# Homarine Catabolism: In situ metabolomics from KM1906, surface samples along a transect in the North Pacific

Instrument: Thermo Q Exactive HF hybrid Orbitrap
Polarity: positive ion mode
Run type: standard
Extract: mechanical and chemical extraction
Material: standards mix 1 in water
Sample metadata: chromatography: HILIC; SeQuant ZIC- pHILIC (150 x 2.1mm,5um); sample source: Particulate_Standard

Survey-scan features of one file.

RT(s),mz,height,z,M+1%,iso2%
825,113.046,2.5e4,-,-,-
825,70.041,2.5e4,-,-,-
825,136.076,2.1e4,-,-,-
826,330.923,2.3e4,-,-,-
826,334.938,2.0e4,-,-,-
826,230.085,1.9e4,-,-,-
827,171.138,3.6e4,-,-,-
827,390.933,3.3e4,-,-,-
827,123.965,2.4e4,-,-,-
827,327.078,2.0e4,-,-,-
827,156.949,6.0e4,-,-,-
827,252.946,5.0e4,-,-,-
827,490.893,2.9e4,-,-,-
827,202.144,2.0e4,-,-,-
828,264.978,9.7e4,-,-,-
828,308.941,4.9e4,-,-,-
828,364.937,3.1e4,-,-,-
829,172.153,2.5e4,-,-,-
830,356.280,2.0e4,-,-,-
830,121.101,2.0e4,-,-,-
830,213.077,1.9e4,-,-,-
830,289.248,1.9e4,-,-,-
831,140.011,4.8e4,-,-,-
831,371.327,2.3e4,-,-,-
831,428.891,1.9e4,-,-,-
832,204.027,7.2e4,-,-,-
832,105.045,3.3e4,-,-,-
832,468.911,3.2e4,-,-,-
832,195.122,2.8e4,-,-,-
834,350.914,3.2e4,-,-,-
834,198.185,3.0e4,-,-,-
834,133.061,2.2e4,-,-,-
834,130.050,2.2e4,-,-,-
834,106.050,2.1e4,-,-,-
835,134.967,5.8e4,-,-,-
835,328.932,4.9e4,-,-,-
835,406.909,3.0e4,-,-,-
835,204.913,2.7e4,-,-,-
835,340.082,2.3e4,-,-,-
835,122.984,1.9e4,-,-,-
836,172.097,2.3e4,-,-,-
836,442.860,2.0e4,-,-,-
837,239.128,2.1e4,-,-,-
838,148.060,2.5e4,-,-,-
838,268.104,2.2e4,-,-,-
839,258.127,1.0e5,1,17,-
839,262.051,4.0e4,-,-,-
840,295.973,2.5e4,-,-,-
840,152.057,2.2e4,-,-,-
840,144.077,2.2e4,-,-,-
840,81.070,2.0e4,-,-,-
840,206.140,1.9e4,-,-,-
840,498.855,7.4e4,1,27,-
840,378.906,6.8e4,-,-,-
840,284.870,6.8e4,-,-,-
840,373.950,4.7e4,-,-,-
840,300.928,4.0e4,-,-,-
840,180.894,2.9e4,-,-,-
840,153.091,2.8e4,-,-,-
841,257.933,5.6e4,-,-,-
841,540.827,2.2e4,-,-,-
842,420.878,5.4e4,-,-,-
842,276.898,3.3e4,-,-,-
842,342.900,2.9e4,-,-,-
842,520.838,2.0e4,-,-,-
843,382.837,6.8e4,-,-,-
843,618.804,3.4e4,-,-,-
843,576.833,2.9e4,-,-,-
843,144.934,2.5e4,-,-,-
843,404.819,2.2e4,-,-,-
843,151.112,2.2e4,-,-,-
843,460.815,2.0e4,-,-,-
844,451.928,2.1e4,-,-,-
844,170.154,2.0e4,-,-,-
845,183.965,7.4e4,-,-,-
845,340.865,5.0e4,-,-,-
845,230.175,2.3e4,-,-,-
845,111.117,1.9e4,-,-,-
846,60.058,9.5e4,-,-,-
847,220.916,1.0e5,-,-,-
847,240.906,3.7e4,-,-,-
847,158.913,2.4e4,-,-,-
847,249.185,2.4e4,-,-,-
847,306.852,2.2e4,-,-,-
848,137.983,8.6e4,-,-,-
848,456.883,2.9e4,-,-,-
848,475.298,2.4e4,-,-,-
848,251.985,2.3e4,-,-,-
849,122.073,4.1e4,-,-,-
849,133.028,3.8e4,-,-,-
849,264.884,3.2e4,-,-,-
849,278.862,2.9e4,-,-,-
849,613.159,2.1e4,-,-,-
849,98.061,2.0e4,-,-,-
850,520.355,4.4e4,1,35,-
850,102.055,1.9e4,-,-,-
851,110.060,2.2e4,-,-,-
851,356.280,2.0e4,-,-,-
851,166.916,2.0e4,-,-,-
851,158.096,1.9e4,-,-,-
852,492.324,4.5e4,-,-,-
853,122.073,3.4e4,-,-,-
853,252.977,2.8e4,-,-,-
853,227.212,2.3e4,-,-,-
854,310.921,4.1e4,-,-,-
854,354.051,3.9e4,-,-,-
854,192.006,3.7e4,-,-,-
854,284.295,2.5e4,-,-,-
854,228.957,2.4e4,-,-,-
854,139.075,2.3e4,-,-,-
855,150.979,7.5e4,-,-,-
855,186.016,5.2e4,-,-,-
855,388.898,2.7e4,-,-,-
855,410.880,2.4e4,-,-,-
855,355.368,2.0e4,-,-,-
855,450.901,1.9e4,-,-,-
855,290.931,5.1e4,-,-,-
855,332.903,4.9e4,-,-,-
855,122.984,4.3e4,-,-,-
855,210.016,2.0e4,-,-,-
855,324.944,1.9e4,-,-,-
856,346.926,3.0e4,-,-,-
856,189.113,1.9e4,-,-,-
857,122.073,2.6e4,-,-,-
858,234.935,2.8e4,-,-,-
858,211.097,2.5e4,-,-,-
860,60.058,9.1e4,-,-,-
860,157.122,2.0e4,-,-,-
860,472.883,1.9e4,-,-,-
863,76.076,2.1e4,-,-,-
865,85.077,3.2e4,-,-,-
865,107.061,2.8e4,-,-,-
865,108.045,2.3e4,-,-,-
865,98.060,1.9e4,-,-,-
866,85.051,7.7e4,-,-,-
866,97.040,7.7e4,-,-,-
866,317.042,7.2e4,-,-,-
866,96.056,6.3e4,-,-,-
866,159.022,6.2e4,-,-,-
866,120.056,5.4e4,-,-,-
866,77.039,4.4e4,-,-,-
866,173.081,3.0e4,-,-,-
866,195.088,2.6e4,-,-,-
866,105.070,1.9e4,-,-,-
867,101.108,3.2e4,-,-,-
867,216.160,2.0e4,-,-,-
867,66.035,2.0e4,-,-,-
867,144.081,2.0e4,-,-,-
868,138.066,2.4e4,-,-,-
868,106.066,1.9e4,-,-,-
869,234.134,3.1e4,-,-,-
869,291.044,2.6e4,-,-,-
869,338.937,2.5e4,-,-,-
869,273.119,2.0e4,-,-,-
870,217.107,6.2e4,-,-,-
870,294.952,3.8e4,-,-,-
870,186.185,2.2e4,-,-,-
870,142.098,1.9e4,-,-,-
871,382.130,2.8e4,-,-,-
871,365.106,2.5e4,-,-,-
872,142.061,2.2e4,-,-,-
872,234.962,2.2e4,-,-,-
872,240.970,6.1e4,-,-,-
872,220.082,2.1e4,-,-,-
873,414.986,2.4e4,-,-,-
874,574.905,2.7e4,-,-,-
874,288.290,2.1e4,-,-,-
875,261.979,2.4e4,-,-,-
875,262.952,2.1e4,-,-,-
875,176.103,2.0e4,-,-,-
877,310.972,2.4e4,-,-,-
877,358.202,2.1e4,-,-,-
877,517.905,2.1e4,-,-,-
878,179.048,4.3e4,-,-,-
878,275.995,2.6e4,-,-,-
879,239.128,2.5e4,-,-,-
880,400.148,4.2e4,-,-,-
881,124.040,1.9e4,-,-,-
882,240.918,2.1e4,-,-,-
882,268.104,2.0e4,-,-,-
884,102.055,2.2e4,-,-,-
885,126.091,1.9e4,-,-,-
888,81.070,1.9e4,-,-,-
888,209.154,2.3e4,-,-,-
888,178.123,2.1e4,-,-,-
889,89.060,2.1e4,-,-,-
889,323.910,1.9e4,-,-,-
892,227.183,2.5e4,-,-,-
892,306.075,2.1e4,-,-,-
892,436.342,1.9e4,-,-,-
893,125.108,2.5e4,-,-,-
893,674.856,2.0e4,-,-,-
894,60.067,1.9e4,-,-,-
895,60.058,1.0e5,-,-,-
895,162.907,2.1e4,-,-,-
896,111.117,2.0e4,-,-,-
897,288.290,2.0e4,-,-,-
897,158.096,2.0e4,-,-,-
898,258.980,4.9e4,-,-,-
898,202.144,2.3e4,-,-,-
898,164.136,2.2e4,-,-,-
899,152.057,2.7e4,-,-,-
899,418.949,2.3e4,-,-,-
899,208.170,1.9e4,-,-,-
900,341.104,5.1e4,-,-,-
900,362.929,3.3e4,-,-,-
900,268.250,2.6e4,-,-,-
900,123.964,1.9e4,-,-,-
901,139.112,2.4e4,-,-,-
901,294.206,2.2e4,-,-,-
901,536.166,2.2e4,-,-,-
901,113.060,2.2e4,-,-,-
901,595.882,2.0e4,-,-,-
901,195.088,1.9e4,-,-,-
902,181.014,2.9e4,-,-,-
902,181.997,1.9e4,-,-,-
903,215.164,3.5e4,-,-,-
903,243.207,2.2e4,-,-,-
903,170.154,1.9e4,-,-,-
903,77.039,4.0e4,-,-,-
903,227.255,2.9e4,-,-,-
903,239.128,2.1e4,-,-,-
903,371.327,2.0e4,-,-,-
904,228.232,4.1e4,-,-,-
904,159.065,2.6e4,-,-,-
904,89.080,2.6e4,-,-,-
904,252.144,2.1e4,-,-,-
904,178.058,2.1e4,-,-,-
904,153.077,2.0e4,-,-,-
905,104.383,3.5e4,-,-,-
905,103.832,3.5e4,-,-,-
905,105.045,3.0e4,-,-,-
905,250.051,2.9e4,-,-,-
905,183.161,2.4e4,-,-,-
905,216.020,2.4e4,-,-,-
905,130.050,2.1e4,-,-,-
905,124.040,1.9e4,-,-,-
905,224.100,1.9e4,-,-,-
905,125.082,1.9e4,-,-,-
906,96.056,4.3e4,-,-,-
906,130.967,2.9e4,-,-,-
906,185.117,2.8e4,-,-,-
906,141.051,2.6e4,-,-,-
906,289.248,2.5e4,-,-,-
906,338.870,2.4e4,-,-,-
906,121.029,2.4e4,-,-,-
906,188.032,2.4e4,-,-,-
906,143.107,2.3e4,-,-,-
906,358.202,2.1e4,-,-,-
907,60.082,7.2e4,-,-,-
907,107.071,4.6e4,-,-,-
907,151.097,3.0e4,-,-,-
907,522.873,2.6e4,-,-,-
907,182.085,2.5e4,-,-,-
907,106.050,2.2e4,-,-,-
907,140.143,2.1e4,-,-,-
907,144.081,1.9e4,-,-,-
908,148.114,3.0e4,-,-,-
908,316.285,2.6e4,-,-,-
908,329.280,2.0e4,-,-,-
909,261.121,4.3e4,-,-,-
909,504.862,4.0e4,-,-,-
909,230.248,2.3e4,-,-,-
909,110.060,2.3e4,-,-,-
909,93.070,2.3e4,-,-,-
909,292.133,2.0e4,-,-,-
910,397.916,6.9e4,-,-,-
910,169.002,3.7e4,-,-,-
910,227.258,3.5e4,-,-,-
910,299.258,3.2e4,-,-,-
910,132.066,2.8e4,-,-,-
910,140.037,2.7e4,-,-,-
910,123.964,2.4e4,-,-,-
911,274.932,5.6e4,-,-,-
911,468.942,3.7e4,-,-,-
911,470.938,3.3e4,-,-,-
911,185.154,2.8e4,-,-,-
911,122.071,2.2e4,-,-,-
911,137.984,2.1e4,-,-,-
911,135.117,2.0e4,-,-,-
912,141.983,5.7e4,-,-,-
912,106.114,4.5e4,-,-,-
912,212.165,3.7e4,-,-,-
912,146.118,2.9e4,-,-,-
912,60.067,2.8e4,-,-,-
912,420.332,2.3e4,-,-,-
912,122.027,2.1e4,-,-,-
912,504.884,2.0e4,-,-,-
912,471.936,1.9e4,-,-,-
912,78.956,1.9e4,-,-,-
913,316.188,2.8e4,-,-,-
913,240.918,2.6e4,-,-,-
913,191.164,2.4e4,-,-,-
913,327.078,2.1e4,-,-,-
913,121.101,2.0e4,-,-,-
913,266.173,1.9e4,-,-,-
914,104.163,3.1e4,-,-,-
914,172.097,2.7e4,-,-,-
914,227.254,2.6e4,-,-,-
914,104.384,2.6e4,-,-,-
914,513.946,2.4e4,-,-,-
914,104.052,2.2e4,-,-,-
914,148.061,2.0e4,-,-,-
914,447.347,2.2e4,-,-,-
914,239.149,2.0e4,-,-,-
915,392.960,4.9e4,-,-,-
915,435.951,3.7e4,-,-,-
915,81.071,2.8e4,-,-,-
915,166.050,2.3e4,-,-,-
915,227.212,2.3e4,-,-,-
915,155.070,2.2e4,-,-,-
915,444.895,2.2e4,-,-,-
916,169.086,2.3e4,-,-,-
917,174.113,6.1e4,-,-,-
917,352.909,4.8e4,-,-,-
917,77.039,3.8e4,-,-,-
917,205.086,2.6e4,-,-,-
917,295.973,2.5e4,-,-,-
917,240.884,2.2e4,-,-,-
917,111.117,1.9e4,-,-,-
918,500.890,4.3e4,-,-,-
918,393.958,3.8e4,-,-,-
918,158.986,3.7e4,-,-,-
918,556.842,2.8e4,-,-,-
918,460.854,2.5e4,-,-,-
918,547.916,2.4e4,-,-,-
918,147.077,2.1e4,-,-,-
918,344.892,2.1e4,-,-,-
919,356.881,4.0e4,-,-,-
919,578.868,3.3e4,-,-,-
919,660.817,2.8e4,-,-,-
919,178.123,2.0e4,-,-,-
919,371.327,2.0e4,-,-,-
920,440.906,3.4e4,-,-,-
920,674.856,2.5e4,-,-,-
920,279.903,2.2e4,-,-,-
920,216.159,2.1e4,-,-,-
920,412.890,2.1e4,-,-,-
920,172.153,1.9e4,-,-,-
921,513.946,2.7e4,-,-,-
921,499.894,2.0e4,-,-,-
921,129.091,1.9e4,-,-,-
922,582.839,4.7e4,-,-,-
922,259.122,3.6e4,-,-,-
922,656.845,2.1e4,-,-,-
922,153.077,2.0e4,-,-,-
923,98.097,2.6e4,-,-,-
924,165.091,2.1e4,-,-,-
924,189.113,2.0e4,-,-,-
925,77.039,4.2e4,-,-,-
925,381.881,2.7e4,-,-,-
925,246.107,4.0e4,-,-,-
925,268.104,2.1e4,-,-,-
925,184.002,2.1e4,-,-,-
926,72.045,1.9e4,-,-,-
926,231.159,1.9e4,-,-,-
926,271.227,1.9e4,-,-,-
927,245.115,9.9e4,-,-,-
927,476.891,2.6e4,-,-,-
927,114.055,2.1e4,-,-,-
927,151.112,2.0e4,-,-,-
928,123.081,2.2e4,-,-,-
930,110.060,2.1e4,-,-,-
931,591.923,2.2e4,-,-,-
932,249.961,2.1e4,-,-,-
933,123.965,1.9e4,-,-,-
933,583.839,1.9e4,-,-,-
934,419.316,2.2e4,-,-,-
936,202.144,2.5e4,-,-,-
936,232.912,2.2e4,-,-,-
936,84.045,2.2e4,-,-,-
936,243.104,2.1e4,-,-,-
937,212.139,2.6e4,-,-,-
937,323.910,1.9e4,-,-,-
944,181.997,2.2e4,-,-,-
944,517.905,1.9e4,-,-,-
945,166.050,2.0e4,-,-,-
946,239.128,2.1e4,-,-,-
946,371.327,2.0e4,-,-,-
946,249.185,1.9e4,-,-,-
949,656.846,2.4e4,-,-,-
950,314.147,2.6e4,-,-,-
950,203.139,2.2e4,-,-,-
950,581.842,1.9e4,-,-,-
951,503.865,2.0e4,-,-,-
953,60.058,9.0e4,-,-,-
954,252.144,2.1e4,-,-,-
955,77.039,3.5e4,-,-,-
957,177.061,3.2e4,-,-,-
957,105.045,2.6e4,-,-,-
957,140.143,2.0e4,-,-,-
958,82.066,2.3e4,-,-,-
958,60.067,2.0e4,-,-,-
960,146.081,6.9e4,-,-,-
960,207.098,3.5e4,-,-,-
961,317.942,2.1e4,-,-,-
962,536.166,2.3e4,-,-,-
962,108.081,2.2e4,-,-,-
962,186.185,1.9e4,-,-,-
963,135.102,4.3e4,-,-,-
